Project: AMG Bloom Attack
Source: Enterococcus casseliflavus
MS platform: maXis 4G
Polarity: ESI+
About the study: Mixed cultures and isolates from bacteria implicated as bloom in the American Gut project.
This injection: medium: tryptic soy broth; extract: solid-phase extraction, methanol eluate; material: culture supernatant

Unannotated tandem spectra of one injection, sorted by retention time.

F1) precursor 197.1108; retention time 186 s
Product m/z | 123.088 | 149.107 | 136.100 | 100.070 | 164.080 | 122.087 | 136.083 | 116.969 | 146.993 | 140.066 | 141.100 | 154.965 | 169.133 | 135.092
Intensity | 100 | 98 | 41 | 21 | 19 | 15 | 15 | 14 | 12 | 12 | 11 | 11 | 11 | 8

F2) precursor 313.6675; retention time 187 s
Product m/z | 273.134 | 116.069 | 178.060 | 301.128 | 206.055 | 160.049 | 86.095 | 274.137 | 188.044 | 117.074 | 302.131 | 179.063 | 183.146 | 207.061
Intensity | 100 | 85 | 83 | 59 | 53 | 17 | 16 | 14 | 13 | 7 | 7 | 7 | 7 | 6

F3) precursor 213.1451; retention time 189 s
Product m/z | 213.146 | 156.156 | 153.052 | 152.056 | 87.103 | 185.069 | 86.095 | 173.932 | 99.080 | 189.997 | 84.953 | 115.095 | 197.104
Intensity | 100 | 3 | 2 | 2 | 2 | 2 | 2 | 2 | 2 | 1 | 1 | 1 | 1

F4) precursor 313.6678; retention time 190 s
Product m/z | 273.134 | 116.069 | 178.059 | 206.054 | 301.128 | 274.137 | 86.097 | 160.049 | 188.045 | 302.132 | 186.097 | 179.061 | 207.058 | 183.116
Intensity | 100 | 62 | 55 | 54 | 54 | 20 | 14 | 13 | 11 | 8 | 5 | 5 | 5 | 4

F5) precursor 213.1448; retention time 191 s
Product m/z | 213.146 | 95.085 | 190.079 | 184.158 | 183.155 | 98.033 | 210.072 | 195.055 | 195.091 | 86.092 | 87.097 | 87.064 | 94.032 | 195.114
Intensity | 100 | 4 | 3 | 2 | 2 | 2 | 2 | 2 | 2 | 2 | 2 | 2 | 2 | 2

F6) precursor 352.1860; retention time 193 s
Product m/z | 235.107 | 179.117 | 352.185 | 123.053 | 236.113 | 180.121 | 194.115 | 161.108 | 350.203
Intensity | 100 | 51 | 39 | 11 | 6 | 6 | 4 | 2 | 2

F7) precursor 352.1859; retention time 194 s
Product m/z | 235.106 | 352.184 | 179.115 | 194.115 | 123.053 | 180.120 | 236.110 | 137.105 | 193.127 | 207.108 | 235.169 | 307.201 | 96.043 | 151.088
Intensity | 100 | 64 | 57 | 12 | 10 | 9 | 9 | 6 | 4 | 4 | 4 | 4 | 3 | 3

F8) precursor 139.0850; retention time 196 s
Product m/z | 139.084 | 121.073 | 96.065 | 90.946 | 136.051 | 137.023 | 109.077 | 120.030
Intensity | 100 | 25 | 13 | 7 | 6 | 5 | 4 | 4

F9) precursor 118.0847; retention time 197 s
Product m/z | 118.085 | 108.959 | 76.930
Intensity | 100 | 5 | 4

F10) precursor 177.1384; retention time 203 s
Product m/z | 177.137 | 122.078 | 132.061 | 128.065 | 97.069 | 121.074 | 139.084 | 146.014 | 147.087
Intensity | 100 | 23 | 22 | 17 | 13 | 11 | 9 | 9 | 8

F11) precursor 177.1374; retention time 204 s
Product m/z | 177.140 | 121.077 | 147.085 | 139.086 | 170.997 | 162.024 | 161.055 | 162.101 | 166.063 | 122.083 | 133.072 | 122.070 | 133.053 | 134.098
Intensity | 100 | 18 | 14 | 11 | 8 | 7 | 6 | 6 | 5 | 5 | 5 | 5 | 5 | 5

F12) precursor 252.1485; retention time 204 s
Product m/z | 130.063 | 252.147 | 123.089 | 188.030 | 116.985 | 197.116 | 129.068 | 131.064 | 207.107 | 122.092 | 209.069 | 86.096 | 211.139 | 130.016
Intensity | 100 | 62 | 61 | 17 | 12 | 11 | 10 | 9 | 9 | 9 | 9 | 8 | 8 | 7

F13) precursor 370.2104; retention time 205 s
Product m/z | 273.134 | 301.130 | 229.153 | 178.060 | 206.055 | 183.149 | 86.095 | 302.133 | 274.137 | 188.046 | 211.144 | 160.051 | 230.157 | 255.124
Intensity | 100 | 95 | 87 | 51 | 48 | 21 | 17 | 16 | 14 | 10 | 9 | 8 | 7 | 5

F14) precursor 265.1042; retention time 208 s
Product m/z | 265.104 | 86.093 | 120.077 | 235.096 | 95.081 | 170.048 | 84.079 | 147.088 | 237.058 | 197.124 | 253.097 | 247.089 | 116.068 | 219.993
Intensity | 100 | 20 | 13 | 9 | 8 | 8 | 8 | 8 | 7 | 7 | 7 | 7 | 7 | 7

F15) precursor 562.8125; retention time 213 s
Product m/z | 217.131 | 199.144 | 199.107 | 120.078 | 344.191 | 171.148 | 342.186 | 227.102 | 295.163 | 279.039 | 341.192 | 118.084 | 195.110 | 358.220
Intensity | 100 | 83 | 75 | 69 | 64 | 59 | 57 | 42 | 38 | 35 | 35 | 34 | 32 | 32

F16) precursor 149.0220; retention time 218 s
Product m/z | 149.022 | 121.025 | 121.043 | 111.039
Intensity | 100 | 18 | 7 | 4

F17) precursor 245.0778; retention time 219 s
Product m/z | 245.079 | 120.079 | 155.075 | 154.069 | 121.083 | 169.134 | 129.099 | 142.017 | 233.112 | 203.090 | 170.087 | 194.056 | 205.107 | 217.135
Intensity | 100 | 37 | 19 | 18 | 17 | 15 | 15 | 14 | 14 | 12 | 11 | 11 | 10 | 8

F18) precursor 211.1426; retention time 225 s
Product m/z | 211.141 | 98.059 | 183.151 | 114.089 | 154.061 | 86.093 | 170.938 | 153.067 | 165.041 | 141.050 | 122.087 | 87.050 | 119.051 | 116.089
Intensity | 100 | 17 | 12 | 7 | 6 | 5 | 4 | 3 | 3 | 3 | 3 | 3 | 2 | 2

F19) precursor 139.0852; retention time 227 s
Product m/z | 139.084 | 121.074 | 80.058 | 109.072 | 79.019 | 121.050 | 114.089 | 90.948
Intensity | 100 | 18 | 9 | 9 | 8 | 7 | 5 | 5

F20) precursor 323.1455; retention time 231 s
Product m/z | 323.148 | 251.121 | 317.099 | 180.080 | 74.929 | 116.072 | 275.072 | 214.094 | 310.218 | 137.099 | 252.126 | 84.959 | 86.096 | 99.077
Intensity | 100 | 8 | 8 | 6 | 6 | 6 | 6 | 6 | 6 | 5 | 5 | 5 | 5 | 5

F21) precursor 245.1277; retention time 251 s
Product m/z | 120.080 | 203.017 | 153.075 | 154.073 | 154.056 | 158.993 | 205.032 | 191.035 | 241.120 | 227.188 | 200.009 | 228.060 | 84.951 | 98.056
Intensity | 100 | 100 | 93 | 81 | 79 | 79 | 79 | 77 | 74 | 72 | 70 | 63 | 60 | 56

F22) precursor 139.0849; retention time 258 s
Product m/z | 139.085 | 121.077 | 119.009 | 81.043 | 123.064 | 110.082 | 135.055 | 93.041
Intensity | 100 | 18 | 15 | 9 | 8 | 7 | 7 | 7

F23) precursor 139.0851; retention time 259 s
Product m/z | 139.082 | 121.073 | 109.074 | 96.074 | 124.025 | 106.035 | 108.067 | 111.048 | 126.040
Intensity | 100 | 46 | 18 | 15 | 12 | 10 | 10 | 10 | 9

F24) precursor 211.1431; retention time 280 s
Product m/z | 211.141 | 86.095 | 98.059 | 183.151 | 138.134 | 87.037 | 209.128 | 114.090 | 142.009 | 102.963 | 155.159 | 100.984 | 140.963 | 153.072
Intensity | 100 | 26 | 7 | 6 | 4 | 3 | 3 | 3 | 3 | 3 | 3 | 3 | 2 | 2

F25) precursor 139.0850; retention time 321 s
Product m/z | 139.084 | 121.067 | 96.066 | 96.897
Intensity | 100 | 10 | 9 | 8

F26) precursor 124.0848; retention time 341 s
Product m/z | 124.087 | 92.933 | 84.931 | 83.068 | 115.960 | 97.075 | 110.959
Intensity | 100 | 13 | 9 | 8 | 8 | 8 | 6

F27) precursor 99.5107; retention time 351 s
Product m/z | 97.008 | 96.006 | 96.984
Intensity | 100 | 22 | 9

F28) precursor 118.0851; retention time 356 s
Product m/z | 118.084 | 104.944 | 78.931 | 74.937
Intensity | 100 | 8 | 4 | 4

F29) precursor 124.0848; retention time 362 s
Product m/z | 124.087 | 84.960 | 106.069 | 84.076 | 107.059
Intensity | 100 | 18 | 11 | 8 | 5

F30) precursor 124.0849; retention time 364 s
Product m/z | 124.085 | 116.971 | 109.033 | 102.968 | 83.059 | 115.952
Intensity | 100 | 11 | 7 | 5 | 5 | 4

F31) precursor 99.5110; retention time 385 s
Product m/z | 97.008 | 98.006 | 88.005 | 89.007
Intensity | 100 | 52 | 36 | 18

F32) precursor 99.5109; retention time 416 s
Product m/z | 97.007 | 88.002 | 92.946 | 88.998
Intensity | 100 | 15 | 8 | 7

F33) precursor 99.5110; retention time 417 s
Product m/z | 97.008 | 88.003 | 78.995 | 97.075
Intensity | 100 | 19 | 6 | 4

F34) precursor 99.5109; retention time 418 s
Product m/z | 97.008 | 88.004 | 99.509 | 78.999 | 90.505
Intensity | 100 | 50 | 11 | 8 | 6

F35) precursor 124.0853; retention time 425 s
Product m/z | 124.085 | 83.061 | 115.958
Intensity | 100 | 7 | 4

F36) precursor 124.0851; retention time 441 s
Product m/z | 124.085 | 79.046 | 83.059 | 116.971 | 115.963
Intensity | 100 | 5 | 4 | 4 | 3

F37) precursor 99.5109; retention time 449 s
Product m/z | 97.009 | 99.510 | 88.004 | 97.998
Intensity | 100 | 33 | 24 | 16

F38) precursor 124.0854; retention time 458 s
Product m/z | 124.086 | 116.968 | 84.063 | 83.058 | 119.960
Intensity | 100 | 4 | 4 | 2 | 2

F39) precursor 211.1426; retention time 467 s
Product m/z | 211.142 | 86.093 | 151.064 | 98.061 | 185.161 | 126.053 | 138.126
Intensity | 100 | 13 | 11 | 8 | 6 | 5 | 3

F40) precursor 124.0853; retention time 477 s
Product m/z | 124.086 | 83.060 | 107.057 | 92.945 | 102.952 | 105.021
Intensity | 100 | 6 | 3 | 3 | 3 | 3

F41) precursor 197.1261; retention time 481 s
Product m/z | 197.128 | 150.955 | 140.114 | 154.070 | 169.133
Intensity | 100 | 21 | 11 | 9 | 8

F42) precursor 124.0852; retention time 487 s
Product m/z | 124.086 | 106.070 | 82.061 | 115.962
Intensity | 100 | 6 | 4 | 3

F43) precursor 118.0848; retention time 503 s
Product m/z | 118.086 | 97.012 | 94.934 | 76.940
Intensity | 100 | 11 | 10 | 9

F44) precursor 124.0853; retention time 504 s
Product m/z | 124.085 | 83.058 | 106.070 | 107.059
Intensity | 100 | 10 | 2 | 2

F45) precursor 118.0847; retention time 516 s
Product m/z | 118.085 | 76.917 | 76.931 | 112.953 | 94.941 | 96.936
Intensity | 100 | 6 | 5 | 5 | 5 | 4

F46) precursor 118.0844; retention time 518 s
Product m/z | 118.084 | 115.971 | 74.936 | 112.951
Intensity | 100 | 11 | 6 | 6

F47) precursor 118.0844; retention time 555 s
Product m/z | 118.087 | 106.012
Intensity | 100 | 16

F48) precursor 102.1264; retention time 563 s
Product m/z | 102.127 | 102.055 | 101.068 | 101.084
Intensity | 100 | 16 | 15 | 10

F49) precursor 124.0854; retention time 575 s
Product m/z | 124.085 | 83.056 | 84.061 | 106.071 | 82.933
Intensity | 100 | 3 | 2 | 1 | 1

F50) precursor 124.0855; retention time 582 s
Product m/z | 124.086 | 83.059 | 108.055 | 82.064 | 83.042
Intensity | 100 | 11 | 2 | 2 | 1

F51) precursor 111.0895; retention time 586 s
Product m/z | 111.090 | 97.006 | 106.014 | 88.003 | 98.006 | 107.011 | 89.001 | 102.941
Intensity | 100 | 69 | 40 | 17 | 15 | 13 | 12 | 7

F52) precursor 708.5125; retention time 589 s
Product m/z | 663.454 | 664.459 | 495.264 | 607.389 | 439.203 | 327.077 | 496.271 | 608.396 | 383.140 | 665.461 | 551.326 | 251.046 | 440.202 | 552.334
Intensity | 100 | 42 | 37 | 29 | 27 | 27 | 16 | 13 | 11 | 10 | 10 | 7 | 6 | 5

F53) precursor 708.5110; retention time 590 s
Product m/z | 663.453 | 664.456 | 495.265 | 607.391 | 439.201 | 327.076 | 496.267 | 383.140 | 608.393 | 551.328 | 708.510 | 665.461 | 251.045 | 440.208
Intensity | 100 | 40 | 35 | 25 | 22 | 18 | 14 | 11 | 11 | 9 | 9 | 7 | 7 | 6

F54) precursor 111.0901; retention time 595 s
Product m/z | 111.091 | 106.014 | 109.016 | 97.008 | 85.940 | 89.001 | 98.005
Intensity | 100 | 26 | 25 | 17 | 12 | 10 | 9

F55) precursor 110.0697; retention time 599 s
Product m/z | 110.069 | 88.998
Intensity | 100 | 5

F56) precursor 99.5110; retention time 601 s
Product m/z | 97.008 | 88.003 | 98.006 | 78.997 | 96.009 | 92.946
Intensity | 100 | 47 | 19 | 17 | 6 | 3

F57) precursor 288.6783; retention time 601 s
Product m/z | 110.070 | 223.152 | 116.069 | 251.148 | 263.888 | 86.090 | 264.891 | 179.146 | 286.890 | 117.959 | 150.955 | 166.095 | 181.104 | 115.967
Intensity | 100 | 71 | 59 | 41 | 33 | 32 | 32 | 23 | 23 | 20 | 20 | 19 | 19 | 18

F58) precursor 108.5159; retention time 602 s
Product m/z | 87.002 | 97.007 | 96.008 | 106.014 | 88.004 | 86.005 | 107.012 | 105.013 | 98.010 | 90.947 | 104.013 | 95.011 | 85.005 | 106.128
Intensity | 100 | 80 | 73 | 43 | 37 | 27 | 15 | 14 | 10 | 9 | 9 | 8 | 8 | 8

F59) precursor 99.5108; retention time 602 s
Product m/z | 97.008 | 88.002 | 98.005 | 78.997 | 89.002 | 96.009 | 92.947 | 97.092 | 87.004 | 91.964 | 74.934 | 77.999 | 93.001 | 88.081
Intensity | 100 | 34 | 19 | 7 | 5 | 4 | 4 | 3 | 3 | 3 | 2 | 2 | 2 | 2

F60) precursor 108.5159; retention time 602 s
Product m/z | 87.003 | 96.008 | 86.004 | 95.009 | 97.006 | 105.014 | 106.010 | 88.003 | 99.010 | 98.007 | 78.999 | 99.946 | 94.012 | 97.034
Intensity | 100 | 74 | 15 | 15 | 13 | 12 | 9 | 7 | 7 | 4 | 3 | 3 | 3 | 3

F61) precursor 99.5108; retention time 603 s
Product m/z | 97.008 | 96.007 | 87.003 | 88.002 | 98.006 | 96.898 | 77.993
Intensity | 100 | 37 | 36 | 25 | 14 | 3 | 2

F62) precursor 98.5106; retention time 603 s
Product m/z | 96.008 | 87.002 | 97.009 | 86.006 | 88.002 | 90.943 | 94.001 | 79.017 | 77.997 | 88.950 | 89.958 | 89.002
Intensity | 100 | 98 | 40 | 22 | 14 | 6 | 5 | 4 | 4 | 3 | 3 | 2

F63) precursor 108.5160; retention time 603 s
Product m/z | 87.002 | 96.008 | 86.005 | 105.011 | 77.997 | 99.945 | 97.009 | 95.007 | 83.000 | 99.011 | 86.094 | 102.018
Intensity | 100 | 77 | 16 | 15 | 10 | 5 | 4 | 4 | 3 | 3 | 3 | 2

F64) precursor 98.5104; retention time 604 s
Product m/z | 87.003 | 96.008 | 97.008 | 86.004 | 88.004 | 77.997 | 89.000 | 85.981 | 90.946 | 89.961
Intensity | 100 | 93 | 12 | 7 | 5 | 5 | 3 | 3 | 3 | 2

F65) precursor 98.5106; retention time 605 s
Product m/z | 87.003 | 96.008 | 86.005 | 77.997 | 95.010 | 97.008 | 89.939 | 90.943 | 76.999 | 87.046
Intensity | 100 | 95 | 11 | 11 | 9 | 6 | 3 | 3 | 2 | 2

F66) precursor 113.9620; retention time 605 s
Product m/z | 90.946 | 113.962 | 108.957 | 100.942 | 99.003 | 109.009 | 80.994
Intensity | 100 | 70 | 16 | 16 | 4 | 4 | 3

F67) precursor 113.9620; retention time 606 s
Product m/z | 90.946 | 113.962 | 108.957 | 100.941 | 108.011 | 89.959 | 100.003
Intensity | 100 | 86 | 31 | 28 | 9 | 4 | 3

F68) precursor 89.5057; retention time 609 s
Product m/z | 87.003 | 86.004 | 77.996 | 82.015
Intensity | 100 | 8 | 6 | 2

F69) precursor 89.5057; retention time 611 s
Product m/z | 87.003 | 77.997 | 86.004
Intensity | 100 | 7 | 4

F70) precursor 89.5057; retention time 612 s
Product m/z | 87.003 | 77.997 | 86.004
Intensity | 100 | 10 | 8

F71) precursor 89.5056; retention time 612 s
Product m/z | 87.003 | 77.997 | 86.004
Intensity | 100 | 7 | 6

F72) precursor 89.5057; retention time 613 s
Product m/z | 87.002 | 77.997 | 86.005
Intensity | 100 | 10 | 5

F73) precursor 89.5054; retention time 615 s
Product m/z | 87.003 | 86.005 | 77.997
Intensity | 100 | 8 | 7

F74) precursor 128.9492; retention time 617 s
Product m/z | 128.949 | 107.949 | 90.948 | 116.938 | 111.967 | 117.020 | 108.952 | 117.003 | 105.017 | 118.939 | 82.063 | 120.955
Intensity | 100 | 54 | 36 | 30 | 28 | 28 | 26 | 26 | 24 | 23 | 19 | 11

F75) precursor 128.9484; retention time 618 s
Product m/z | 128.948 | 100.943 | 118.939 | 111.959 | 90.949 | 121.951 | 86.963 | 74.952 | 117.949 | 120.020 | 105.929 | 87.942 | 84.043 | 88.950
Intensity | 100 | 23 | 21 | 17 | 16 | 16 | 15 | 14 | 14 | 14 | 13 | 13 | 12 | 12

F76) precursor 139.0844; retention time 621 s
Product m/z | 139.084 | 125.959 | 121.072 | 90.953 | 109.069 | 100.936 | 87.943 | 108.076 | 108.961 | 96.938 | 99.942 | 102.951 | 104.943 | 126.960
Intensity | 100 | 36 | 25 | 19 | 18 | 16 | 14 | 12 | 12 | 11 | 11 | 10 | 10 | 10

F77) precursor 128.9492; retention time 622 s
Product m/z | 128.949 | 125.959 | 88.967 | 126.004 | 118.943 | 100.946 | 107.015 | 107.947 | 86.963 | 108.961 | 93.962 | 106.940
Intensity | 100 | 21 | 14 | 10 | 10 | 9 | 8 | 7 | 6 | 6 | 5 | 4

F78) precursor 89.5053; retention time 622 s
Product m/z | 87.002 | 77.997 | 86.004 | 87.048 | 88.001
Intensity | 100 | 10 | 10 | 2 | 2

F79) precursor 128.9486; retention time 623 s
Product m/z | 128.949 | 105.013 | 105.025 | 89.938 | 107.948 | 117.936
Intensity | 100 | 16 | 15 | 11 | 10 | 10

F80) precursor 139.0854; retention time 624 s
Product m/z | 139.084 | 102.947 | 109.071 | 121.074 | 99.942 | 108.047 | 117.958 | 116.947 | 125.032 | 113.961 | 98.058 | 136.021 | 136.039 | 101.948
Intensity | 100 | 37 | 29 | 23 | 13 | 13 | 12 | 11 | 11 | 11 | 10 | 10 | 8 | 8

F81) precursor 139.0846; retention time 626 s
Product m/z | 139.085 | 121.073 | 99.946 | 109.070 | 100.930 | 124.047 | 126.960 | 120.042 | 114.982 | 129.984 | 135.943 | 128.946 | 121.039 | 125.959
Intensity | 100 | 26 | 11 | 9 | 7 | 7 | 7 | 6 | 6 | 5 | 5 | 5 | 4 | 4

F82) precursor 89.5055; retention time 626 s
Product m/z | 87.002 | 86.004 | 77.999 | 88.002
Intensity | 100 | 8 | 4 | 3

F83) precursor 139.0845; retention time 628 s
Product m/z | 139.086 | 121.074 | 109.076 | 90.946 | 107.068 | 125.960 | 102.944 | 114.978 | 121.050 | 99.934 | 96.067 | 109.941 | 116.923 | 117.957
Intensity | 100 | 56 | 25 | 13 | 11 | 11 | 10 | 10 | 9 | 9 | 8 | 8 | 8 | 7

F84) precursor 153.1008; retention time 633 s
Product m/z | 153.100 | 135.091 | 123.094 | 124.072 | 125.103 | 134.083 | 102.945 | 92.947 | 113.971
Intensity | 100 | 23 | 16 | 13 | 11 | 11 | 10 | 9 | 8

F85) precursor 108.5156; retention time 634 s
Product m/z | 87.003 | 96.008 | 86.007 | 95.010 | 77.997 | 99.013 | 98.011 | 88.005 | 93.894
Intensity | 100 | 74 | 27 | 11 | 10 | 8 | 7 | 6 | 3

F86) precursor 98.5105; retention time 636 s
Product m/z | 87.002 | 96.007 | 86.003 | 90.944 | 97.007 | 77.999 | 96.098 | 86.123
Intensity | 100 | 81 | 20 | 17 | 13 | 7 | 5 | 5

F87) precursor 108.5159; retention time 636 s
Product m/z | 96.008 | 87.002 | 105.013 | 86.006 | 99.941 | 99.009 | 97.010 | 77.988
Intensity | 100 | 36 | 21 | 19 | 11 | 9 | 9 | 8

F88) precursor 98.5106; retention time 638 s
Product m/z | 87.003 | 96.008 | 97.010 | 95.014 | 90.946 | 83.996
Intensity | 100 | 88 | 13 | 7 | 5 | 4

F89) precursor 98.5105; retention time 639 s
Product m/z | 87.002 | 96.009 | 90.948 | 82.998 | 96.109 | 78.001 | 95.011
Intensity | 100 | 63 | 11 | 10 | 10 | 8 | 7

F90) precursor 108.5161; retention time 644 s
Product m/z | 96.008 | 87.002 | 90.947 | 86.006 | 95.010 | 82.995 | 105.013 | 100.943 | 90.004
Intensity | 100 | 81 | 18 | 11 | 11 | 10 | 9 | 8 | 4

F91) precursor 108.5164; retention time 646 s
Product m/z | 96.009 | 87.003 | 105.008 | 95.009 | 104.016 | 99.013 | 78.000 | 97.001 | 86.003 | 90.006 | 90.902
Intensity | 100 | 93 | 15 | 13 | 13 | 12 | 10 | 10 | 9 | 9 | 7
